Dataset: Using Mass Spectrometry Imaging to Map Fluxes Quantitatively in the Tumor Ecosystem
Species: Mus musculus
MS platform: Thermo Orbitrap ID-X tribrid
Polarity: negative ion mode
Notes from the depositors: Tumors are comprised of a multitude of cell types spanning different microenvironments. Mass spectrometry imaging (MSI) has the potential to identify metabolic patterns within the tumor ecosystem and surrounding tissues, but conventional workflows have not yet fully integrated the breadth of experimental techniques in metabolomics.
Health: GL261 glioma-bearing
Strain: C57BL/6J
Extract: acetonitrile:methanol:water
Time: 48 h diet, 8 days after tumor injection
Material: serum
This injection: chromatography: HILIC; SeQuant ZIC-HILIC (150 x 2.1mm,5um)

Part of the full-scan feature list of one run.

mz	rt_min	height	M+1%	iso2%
233.018	4.32	2.8e5	-	-
92.035	4.32	2.1e5	-	-
130.088	4.36	2.4e6	6	-
89.025	4.36	7.4e5	-	-
226.998	4.36	5.1e5	4	32
103.041	4.36	3.9e5	-	-
112.986	4.36	2.0e5	-	-
130.088	4.43	2.8e6	5	-
135.972	4.43	6.4e5	-	-
103.041	4.43	4.1e5	-	-
163.062	4.43	3.1e5	2	-
199.039	4.46	2.6e6	5	35
134.866	4.50	3.6e5	-	-
94.981	4.53	1.1e6	-	-
96.970	4.57	2.2e5	-	-
112.986	4.61	3.6e5	-	-
208.936	4.64	1.3e6	-	-
89.025	4.64	7.0e5	-	-
210.933	4.64	5.2e5	2	2
132.869	4.64	3.4e5	-	-
232.926	4.64	2.8e5	-	-
162.983	4.64	2.8e5	-	-
286.913	4.64	2.3e5	-	-
94.981	4.71	9.2e5	-	-
278.056	4.71	2.0e5	3	14
130.958	4.71	2.0e5	-	-
243.063	4.75	8.7e5	1	1
103.040	4.75	3.6e5	-	-
208.936	4.78	1.0e6	-	-
92.035	4.78	2.2e5	-	-
203.083	4.82	2.0e6	11	-
89.025	4.82	7.5e5	-	-
239.060	4.82	5.9e5	2	29
134.866	4.82	3.7e5	-	-
132.868	4.82	3.6e5	-	-
96.970	4.82	2.7e5	-	-
112.986	4.89	6.9e5	-	-
274.073	4.89	2.7e5	8	17
217.109	4.92	4.5e5	2	-
103.041	4.92	3.5e5	-	-
96.970	4.92	2.7e5	-	-
92.928	4.92	1.5e5	-	-
89.025	4.96	7.0e5	-	-
131.047	5.00	9.9e5	16	8
88.041	5.00	8.1e5	12	7
167.024	5.00	7.7e5	-	-
134.866	5.00	3.9e5	-	-
132.869	5.00	3.1e5	-	-
169.021	5.00	2.4e5	3	4
230.105	5.07	3.2e5	2	3
167.021	5.10	1.1e7	16	6
116.072	5.10	2.0e6	2	-
112.986	5.10	9.0e5	0	-
162.983	5.10	6.4e5	0	-
135.031	5.10	3.0e5	-	-
170.031	5.10	1.8e5	3	-
335.049	5.14	1.3e6	31	9
116.071	5.17	1.3e6	4	-
112.985	5.17	6.0e5	-	-
103.040	5.17	4.7e5	-	-
134.865	5.17	2.8e5	-	-
114.055	5.17	1.9e5	2	-
89.024	5.21	8.1e5	-	-
283.263	5.21	2.5e5	-	-
94.980	5.24	1.5e6	-	-
76.969	5.24	4.5e5	-	-
123.902	5.24	2.0e5	-	-
172.959	5.31	4.6e5	-	-
154.948	5.31	4.4e5	-	-
112.986	5.31	3.8e5	-	-
283.266	5.31	2.5e5	8	-
116.072	5.31	2.0e5	-	-
94.981	5.35	1.6e6	-	-
195.052	5.35	1.4e6	-	-
89.025	5.35	7.6e5	-	-
196.055	5.35	6.8e5	-	-
198.062	5.35	4.8e5	19	7
76.970	5.35	4.7e5	-	-
197.059	5.35	4.7e5	-	-
135.972	5.35	4.5e5	-	-
103.041	5.35	4.4e5	2	5
92.035	5.35	2.4e5	-	-
91.023	5.39	1.8e5	-	-
157.038	5.42	1.8e6	12	2
103.041	5.42	4.0e5	-	-
158.041	5.42	2.3e5	4	3
180.067	5.46	1.9e6	10	-
181.071	5.46	1.8e5	-	-
180.067	5.49	2.0e6	9	-
157.038	5.49	1.6e6	13	2
94.981	5.49	1.5e6	-	-
76.970	5.49	4.4e5	-	-
103.041	5.49	3.9e5	-	-
92.035	5.49	1.9e5	-	-
89.025	5.53	6.4e5	-	-
178.036	5.56	7.1e5	12	2
89.025	5.56	6.2e5	-	-
112.986	5.56	3.2e5	-	-
91.023	5.56	1.8e5	-	-
175.026	5.60	3.8e6	16	10
181.046	5.60	1.8e6	-	-
179.039	5.60	3.4e5	4	-
180.042	5.60	3.2e5	-	-
181.046	5.63	1.6e6	-	-
94.981	5.63	1.4e6	-	-
76.970	5.63	4.3e5	-	-
123.903	5.63	1.7e5	-	-
94.981	5.71	1.5e6	-	-
76.970	5.71	4.1e5	-	-
103.041	5.71	4.0e5	-	-
172.959	5.71	3.2e5	2	-
154.948	5.71	3.2e5	-	-
91.022	5.78	1.9e5	-	-
89.025	5.85	7.3e5	-	-
76.970	5.85	3.1e5	-	-
94.981	5.92	1.3e6	-	-
89.025	5.92	8.0e5	-	-
179.057	5.92	7.8e5	-	-
180.060	5.92	3.8e5	-	-
101.025	5.92	2.9e5	-	-
182.067	5.92	2.8e5	4	4
181.064	5.92	2.4e5	-	-
367.107	5.92	2.3e5	-	-
370.117	5.92	2.1e5	-	-
368.111	5.92	1.9e5	-	-
71.014	5.92	1.7e5	12	7
369.114	5.92	1.6e5	-	-
215.034	5.96	3.7e5	-	-
113.025	5.96	2.6e5	-	-
143.036	5.96	1.8e5	-	-
79.958	6.00	1.1e6	-	-
118.052	6.00	3.8e5	1	-
124.008	6.03	8.9e6	0	5
94.981	6.03	1.0e6	-	-
89.025	6.03	5.3e5	-	-
76.970	6.03	3.0e5	-	-
304.072	6.03	2.8e5	34	1
161.046	6.03	2.8e5	6	13
112.986	6.03	1.9e5	-	-
101.025	6.03	1.5e5	-	-
125.011	6.07	4.5e5	6	2
124.008	6.10	9.5e6	0	5
79.958	6.10	1.4e6	-	-
249.023	6.10	8.3e5	2	3
161.046	6.10	3.8e5	4	10
118.051	6.10	3.5e5	1	-
499.052	6.10	2.6e5	11	9
125.011	6.14	4.5e5	6	2
94.981	6.21	1.1e6	-	-
89.025	6.21	7.5e5	-	-
101.025	6.21	3.1e5	-	-
113.025	6.21	2.9e5	-	-
143.036	6.21	2.2e5	-	-
124.008	6.24	2.4e6	-	-
179.057	6.24	8.0e5	-	-
215.034	6.24	2.4e5	12	11
181.063	6.24	2.3e5	-	-
94.981	6.27	1.2e6	-	-
124.008	6.27	1.0e6	-	-
89.025	6.27	7.9e5	-	-
180.060	6.27	4.4e5	-	-
76.970	6.27	3.8e5	-	-
182.067	6.27	3.1e5	3	3
181.064	6.27	2.7e5	-	-
135.972	6.27	2.4e5	-	-
112.986	6.27	2.3e5	-	-
71.014	6.27	1.9e5	-	-
90.028	6.27	1.5e5	-	-
88.041	6.31	8.5e5	8	3
310.127	6.31	4.0e5	-	-
188.057	6.31	2.4e5	7	13
146.047	6.34	1.3e6	-	-
94.981	6.34	1.3e6	-	-
89.025	6.34	7.5e5	-	-
130.063	6.34	6.8e5	7	1
147.050	6.34	3.6e5	-	-
76.970	6.34	3.5e5	-	-
101.025	6.34	2.8e5	-	-
112.986	6.34	2.5e5	1	-
159.031	6.38	3.3e5	7	-
103.041	6.38	2.9e5	-	-
103.004	6.38	2.6e5	5	2
94.981	6.41	1.2e6	-	-
89.025	6.41	5.2e5	0	31
135.972	6.41	3.0e5	1	-
159.031	6.45	8.9e5	1	-
172.959	6.45	2.2e5	-	-
145.063	6.49	1.9e6	0	23
94.981	6.49	1.4e6	-	-
89.025	6.49	5.0e5	0	32
146.066	6.52	5.7e5	1	-
148.073	6.52	1.7e5	2	8
127.052	6.52	1.7e5	6	4
94.981	6.56	1.2e6	-	-
89.025	6.56	4.7e5	1	-
76.970	6.56	3.2e5	-	-
135.972	6.56	2.8e5	-	-
132.031	6.59	5.2e5	-	-
160.062	6.59	3.4e5	2	-
131.047	6.59	2.3e5	3	-
224.025	6.63	4.3e5	2	3
94.981	6.67	1.4e6	-	-
161.046	6.70	8.1e5	4	1
89.025	6.70	4.6e5	-	-
172.959	6.70	4.3e5	2	-
154.948	6.70	3.7e5	1	-
135.972	6.70	3.2e5	-	-
78.959	6.70	2.8e5	-	-
171.007	6.74	2.4e5	3	11
117.020	6.74	1.7e5	11	5
94.981	6.78	1.3e6	-	-
89.025	6.78	4.7e5	-	-
78.959	6.78	2.3e5	-	-
91.023	6.78	1.8e5	-	-
199.970	6.81	5.8e5	1	3
104.036	6.81	4.3e5	11	2
147.031	6.85	7.9e5	1	22
148.034	6.89	2.6e5	-	-
147.030	6.92	6.6e5	-	-
145.015	6.96	1.7e6	0	22
146.018	6.96	4.9e5	1	28
101.025	6.96	3.6e5	-	-
89.025	7.00	4.9e5	-	-
174.089	7.00	2.6e5	17	4
131.083	7.00	2.6e5	4	2
112.986	7.00	2.3e5	-	-
91.022	7.00	1.9e5	-	-
78.959	7.00	1.8e5	-	-
145.015	7.03	9.4e5	-	-
239.018	7.03	4.2e5	1	3
135.972	7.03	2.9e5	-	-
78.959	7.07	1.8e6	-	-
103.041	7.07	2.6e5	-	-
96.970	7.11	1.6e6	-	-
254.915	7.11	2.1e5	-	-
236.904	7.11	1.6e5	-	-
78.959	7.14	3.0e6	-	-
78.959	7.18	3.1e6	-	-
96.970	7.18	2.0e6	-	-
194.947	7.18	8.4e5	-	-
292.925	7.18	6.8e5	-	-
176.937	7.18	2.4e5	-	-
334.881	7.18	2.1e5	-	-
390.902	7.18	2.0e5	-	-
96.970	7.22	1.8e6	-	-
133.015	7.22	5.1e5	-	-
78.959	7.25	2.0e6	-	-
96.970	7.25	1.2e6	-	-
135.972	7.25	1.9e5	-	-
133.015	7.33	3.6e6	0	14
78.959	7.33	1.4e6	-	-
134.018	7.33	9.8e5	0	15
115.004	7.33	2.6e5	16	4
112.986	7.37	2.3e5	-	-
133.015	7.44	1.2e6	-	-
94.981	7.44	6.1e5	-	-
91.022	7.48	2.2e5	-	-
78.959	7.51	9.7e5	-	-
96.970	7.55	3.9e5	-	-
96.961	7.59	1.7e5	-	-
103.040	7.62	2.7e5	1	5
76.970	7.62	1.7e5	-	-
78.959	7.66	7.2e5	-	-
94.981	7.70	8.3e5	-	-
89.025	7.70	5.6e5	-	-
135.972	7.70	3.0e5	1	-
94.981	7.77	8.0e5	-	-
78.959	7.77	5.8e5	-	-
135.972	7.77	3.0e5	1	-
112.986	7.77	2.7e5	-	-
92.035	7.77	1.7e5	-	-
425.082	7.81	2.1e5	30	27
162.983	7.81	1.7e5	-	-
78.959	7.85	4.9e5	-	-
135.972	7.85	3.1e5	-	-
76.970	7.85	1.7e5	-	-
94.981	7.88	8.4e5	-	-
89.025	7.88	5.7e5	-	-
103.040	7.88	2.8e5	-	-
112.986	7.88	2.8e5	1	-
91.022	7.88	2.5e5	1	1
135.972	7.92	3.0e5	-	-
96.961	7.92	2.9e5	-	-
76.970	7.92	1.9e5	-	-
96.960	8.03	1.9e6	-	-
96.961	8.07	2.9e6	-	-
94.981	8.07	6.0e5	-	-
89.025	8.07	4.8e5	-	-
91.023	8.07	2.2e5	-	-
135.972	8.07	1.9e5	-	-
112.986	8.10	2.4e5	-	-
173.010	8.14	5.9e5	-	-
89.025	8.14	4.5e5	-	-
78.959	8.14	3.0e5	-	-
174.013	8.14	2.2e5	3	9
96.960	8.29	8.3e6	0	5
194.928	8.29	3.7e6	0	9
272.925	8.29	9.9e5	0	2
78.959	8.29	9.6e5	-	-
79.958	8.29	2.9e5	-	-
448.889	8.29	2.7e5	1	2
174.957	8.32	5.0e6	-	-
156.946	8.32	3.7e6	0	-
78.959	8.32	1.1e6	-	-
79.958	8.32	2.7e5	-	-
89.024	8.36	2.7e5	-	-
96.960	8.39	6.2e6	0	7
174.957	8.43	5.7e6	0	-
156.947	8.43	4.1e6	0	-
78.959	8.43	1.4e6	-	-
350.922	8.47	1.6e6	1	1
526.887	8.47	5.2e5	2	2
135.972	8.47	1.6e5	-	-
194.030	8.61	4.1e5	23	4
191.021	8.65	4.0e6	-	-
192.024	8.65	1.5e6	-	-
193.027	8.65	1.1e6	-	-
111.009	8.65	2.4e5	-	-
78.959	8.76	9.8e5	-	-
135.972	8.79	1.7e5	-	-
78.959	8.83	9.5e5	-	-
96.961	8.87	3.4e5	-	-
96.960	8.94	2.5e5	-	-
193.027	8.98	1.8e5	7	-
156.947	9.05	2.5e6	-	-
112.986	9.05	1.7e5	-	-
272.925	9.12	3.1e5	-	-
96.961	9.16	3.1e5	-	-
89.025	9.27	3.5e5	-	-
89.025	9.38	3.5e5	-	-
94.981	9.45	2.6e5	-	-
112.986	9.45	2.0e5	-	-
234.925	9.45	1.8e5	-	-
78.959	9.49	7.9e5	-	-
96.961	9.49	2.7e5	-	-
91.022	9.49	1.9e5	-	-
78.959	9.60	7.8e5	-	-
135.972	9.63	1.5e5	-	-
89.025	9.74	3.6e5	-	-
91.022	9.82	1.9e5	-	-
89.025	9.93	3.6e5	-	-
272.925	10.04	2.2e5	-	-
112.986	10.08	1.9e5	-	-
91.022	10.08	1.9e5	-	-
78.959	10.15	7.3e5	-	-
96.960	10.23	2.4e5	-	-
78.959	10.41	6.7e5	-	-
78.959	10.52	6.8e5	-	-
89.025	10.52	3.7e5	-	-
342.318	10.52	1.7e5	5	-
78.959	10.60	6.9e5	-	-
89.025	10.60	3.9e5	-	-
94.981	10.60	2.5e5	-	-
112.986	10.60	2.0e5	-	-
238.892	10.63	1.9e5	-	-
156.947	10.67	2.1e6	0	-
78.959	10.78	7.2e5	-	-
89.025	10.78	3.9e5	-	-
112.986	10.78	2.1e5	-	-
91.022	10.82	2.1e5	-	-
234.924	10.86	2.0e5	-	-
89.025	10.93	3.9e5	-	-
112.986	10.97	2.1e5	-	-
96.960	11.01	2.1e5	-	-
78.959	11.08	6.9e5	-	-
112.986	11.08	2.2e5	-	-
96.960	11.08	2.0e5	-	-
94.981	11.19	2.6e5	-	-
91.022	11.19	2.2e5	-	-
112.986	11.19	2.1e5	-	-
96.960	11.19	1.8e5	-	-
89.025	11.26	4.1e5	-	-
112.986	11.30	2.4e5	-	-
145.099	11.30	1.6e5	3	-
156.947	11.37	2.1e6	-	-
145.099	11.37	2.5e5	2	-
78.959	11.41	7.4e5	-	-
89.025	11.41	4.5e5	9	59
94.981	11.45	3.0e5	-	-
103.040	11.45	1.5e5	-	-
78.959	11.52	7.0e5	-	-
89.025	11.56	4.3e5	-	-
78.959	11.60	7.1e5	-	-
156.947	11.71	1.9e6	-	-
78.959	11.71	6.7e5	-	-
89.025	11.71	4.2e5	-	-
89.025	11.74	4.2e5	-	-
112.986	11.74	2.3e5	1	-
173.105	11.82	2.4e5	15	1
78.959	11.85	7.0e5	-	-
89.025	11.89	4.2e5	-	-
174.957	11.93	2.7e6	-	-
96.960	11.96	1.7e5	-	-
78.959	12.00	6.9e5	-	-
89.025	12.04	4.3e5	-	-
156.947	12.08	2.0e6	-	-
78.959	12.11	6.6e5	-	-
78.959	12.15	7.2e5	-	-
96.960	12.19	2.2e5	-	-
78.959	12.22	6.9e5	-	-
